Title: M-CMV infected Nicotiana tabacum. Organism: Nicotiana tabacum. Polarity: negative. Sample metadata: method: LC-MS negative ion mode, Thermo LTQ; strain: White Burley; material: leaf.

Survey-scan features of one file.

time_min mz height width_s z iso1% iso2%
5.78 283.3 1.9e6 2 1 20 2
5.78 567.0 7.0e4 2 1 42 7
5.78 641.2 4.0e4 2 1 39 9
5.78 629.1 1.3e4 2 - - -
5.78 329.2 1.1e4 3 1 28 -
5.78 615.3 6.8e3 2 - - -
5.79 459.5 1.1e4 27 - - -
5.79 640.6 9.4e3 3 - - -
5.80 855.5 8.3e3 4 - - -
5.80 350.5 5.9e3 3 - - -
5.80 277.4 7.2e3 2 - - -
5.81 446.5 3.8e4 50 - - -
5.81 659.7 2.1e4 42 - - -
5.81 404.5 1.5e4 35 - - -
5.81 518.6 1.5e4 47 1 48 25
5.81 749.5 1.2e4 14 - - -
5.81 561.7 7.0e3 24 - - -
5.81 654.5 5.1e3 5 - - -
5.81 885.2 4.8e3 4 - - -
5.82 345.4 4.5e5 50 1 26 -
5.82 227.3 4.4e4 2 1 14 -
5.82 301.1 2.4e4 2 1 21 -
5.82 653.5 5.0e3 3 - - -
5.82 406.5 4.9e3 4 - - -
5.82 759.7 3.4e4 47 1 69 -
5.82 718.7 1.8e4 40 1 50 -
5.82 750.5 1.1e4 4 - - -
5.82 856.5 7.9e3 6 - - -
5.82 309.5 6.4e3 2 - - -
5.82 788.8 6.2e3 4 - - -
5.82 869.8 5.8e3 2 - - -
5.83 803.2 6.3e3 4 1 45 -
5.84 399.1 2.2e4 4 - - -
5.84 703.1 1.7e4 4 1 60 18
5.84 761.7 1.5e4 28 1 41 -
5.84 792.6 8.9e3 9 - - -
5.84 419.4 6.8e3 6 - - -
5.84 395.3 5.5e3 4 - - -
5.85 400.9 1.3e6 3 1 20 -
5.85 283.4 1.1e6 3 1 19 2
5.85 357.0 7.9e5 3 1 22 4
5.85 715.2 3.2e5 2 1 45 19
5.85 400.1 2.5e5 3 - - -
5.85 90.9 2.5e5 4 1 5 -
5.85 714.6 4.0e4 4 - - -
5.85 712.6 2.6e4 5 1 65 -
5.85 789.6 2.2e4 9 1 60 -
5.85 874.7 1.7e4 34 1 45 -
5.85 432.7 1.4e4 4 - - -
5.85 671.3 1.4e4 3 1 49 -
5.85 418.5 1.0e4 5 - - -
5.85 393.3 1.0e4 3 1 34 -
5.85 417.5 9.9e3 35 - - -
5.85 859.1 9.1e3 17 - - -
5.85 433.7 7.0e3 5 - - -
5.85 844.9 6.1e3 7 - - -
5.86 135.0 2.3e5 4 1 5 3
5.86 375.2 2.9e4 3 1 35 12
5.86 689.2 1.2e4 4 1 70 -
5.86 781.2 6.1e3 3 - - -
5.86 767.5 5.4e3 7 - - -
5.86 748.4 1.4e4 7 - - -
5.86 514.3 1.1e4 5 - - -
5.86 355.2 8.6e3 5 - - -
5.86 670.6 7.6e3 4 - - -
5.86 167.1 6.7e3 4 1 16 -
5.86 847.6 6.6e3 5 - - -
5.86 916.7 5.6e3 4 - - -
5.86 389.1 4.7e3 27 - - -
5.88 845.7 5.0e3 6 - - -
5.88 513.3 3.8e4 5 - - -
5.88 873.2 8.3e3 2 - - -
5.88 788.5 7.8e3 4 - - -
5.89 745.3 4.1e5 5 1 44 11
5.89 485.3 5.1e3 6 - - -
5.90 560.6 1.5e4 21 - - -
5.90 807.7 7.7e3 10 - - -
5.90 665.7 5.2e3 5 - - -
5.92 570.1 1.3e4 2 1 29 -
5.92 556.2 8.4e3 2 1 35 -
5.93 480.5 1.2e5 2 1 38 7
5.93 542.0 1.3e4 2 1 27 12
5.93 396.6 1.1e4 3 - - -
5.93 887.2 9.2e3 20 - - -
5.93 353.1 9.0e3 4 1 29 -
5.93 909.4 8.5e3 6 1 83 -
5.93 372.9 8.4e3 4 - - -
5.93 561.7 8.1e3 20 - - -
5.93 297.4 6.5e3 2 - - -
5.93 774.7 6.3e3 24 - - -
5.93 885.3 5.8e3 6 - - -
5.94 662.8 4.8e3 13 - - -
5.94 737.7 7.0e3 10 1 61 28
5.95 183.2 6.6e3 6 - - -
5.96 721.7 1.9e4 7 1 39 14
5.96 173.0 1.7e4 47 - - -
5.96 185.1 1.1e4 130 - - -
5.96 821.7 4.7e3 14 1 70 -
5.96 886.2 1.7e4 21 - - -
5.96 695.5 1.5e4 5 1 42 -
5.96 872.3 8.8e3 15 - - -
5.96 845.4 8.5e3 19 - - -
5.97 872.9 6.4e3 2 - - -
5.97 830.9 5.5e3 6 - - -
5.98 743.5 5.4e4 6 1 46 -
5.98 873.6 2.1e4 22 - - -
6.00 405.5 8.7e3 20 - - -
6.00 773.6 7.3e3 23 - - -
6.00 352.7 6.4e3 3 - - -
6.00 279.4 1.5e4 3 - - -
6.00 397.2 1.1e4 3 - - -
6.00 501.5 7.1e3 4 1 27 -
6.00 835.7 6.3e3 12 - - -
6.00 400.4 5.4e3 5 - - -
6.01 837.6 1.6e5 3 1 51 18
6.01 353.2 1.1e4 3 - - -
6.01 885.6 9.5e3 6 - - -
6.04 907.3 2.2e4 4 1 43 -
6.04 350.7 5.6e3 3 1 27 -
6.05 664.8 4.9e3 18 - - -
6.06 741.6 1.1e5 4 1 39 -
6.06 693.5 1.4e4 5 1 45 -
6.08 819.7 4.2e4 7 1 33 -
6.09 475.5 6.1e3 21 1 38 -
6.09 423.5 5.5e3 10 - - -
6.10 447.5 1.5e4 51 - - -
6.11 445.5 9.3e4 51 - - -
6.11 311.4 4.4e4 2 1 19 4
6.11 559.6 3.2e4 21 - - -
6.11 517.6 2.9e4 48 - - -
6.11 636.8 5.0e3 5 - - -
6.11 845.1 4.7e3 8 - - -
6.12 817.6 2.7e5 7 1 45 -
6.13 815.7 6.0e5 6 1 50 -
6.13 373.0 1.1e5 2 1 18 -
6.13 255.3 1.0e5 3 1 19 -
6.13 329.0 6.6e4 3 1 16 -
6.13 135.0 2.6e4 3 - - -
6.13 701.7 5.1e3 8 - - -
6.13 831.0 5.1e3 4 - - -
6.13 367.4 5.0e3 3 - - -
6.14 372.4 1.2e4 3 - - -
6.14 913.0 8.1e3 4 - - -
6.14 937.4 2.2e4 9 1 73 -
6.14 887.2 5.5e3 9 - - -
6.16 400.5 5.6e3 4 - - -
6.16 923.2 4.7e3 4 1 55 -
6.20 872.2 7.3e3 11 - - -
6.21 787.7 8.6e3 3 1 68 -
6.21 859.0 8.5e3 3 - - -
6.21 166.1 6.2e3 59 - - -
6.21 779.7 5.3e3 8 - - -
6.21 862.3 4.9e3 4 1 32 -
6.22 329.1 5.0e5 2 1 20 -
6.22 91.0 2.0e5 2 1 5 -
6.22 135.1 1.7e5 2 1 6 -
6.22 372.2 1.7e5 3 - - -
6.22 347.5 3.3e4 52 1 20 7
6.22 661.6 1.1e4 3 - - -
6.22 643.2 8.3e3 2 - - -
6.22 167.1 5.3e3 4 - - -
6.22 365.3 5.2e3 1 - - -
6.22 714.7 4.8e3 4 1 63 -
6.22 373.0 7.9e5 2 1 18 4
6.22 255.4 7.5e5 2 1 17 2
6.22 659.2 1.6e5 2 - - -
6.22 747.6 2.1e4 3 1 45 13
6.22 370.9 1.4e4 2 - - -
6.22 846.4 9.0e3 4 1 77 -
6.22 675.0 8.4e3 2 1 43 16
6.22 390.2 5.0e3 2 - - -
6.23 885.6 7.9e3 4 - - -
6.23 327.5 4.6e3 4 - - -
6.24 913.4 4.2e4 4 1 55 20
6.24 841.6 1.6e4 4 1 49 25
6.24 834.7 7.4e3 21 1 47 -
6.24 935.5 7.0e3 5 1 55 -
6.25 659.8 7.6e3 1 - - -
6.26 144.9 2.9e4 11 - - -
6.30 254.6 4.6e3 13 - - -
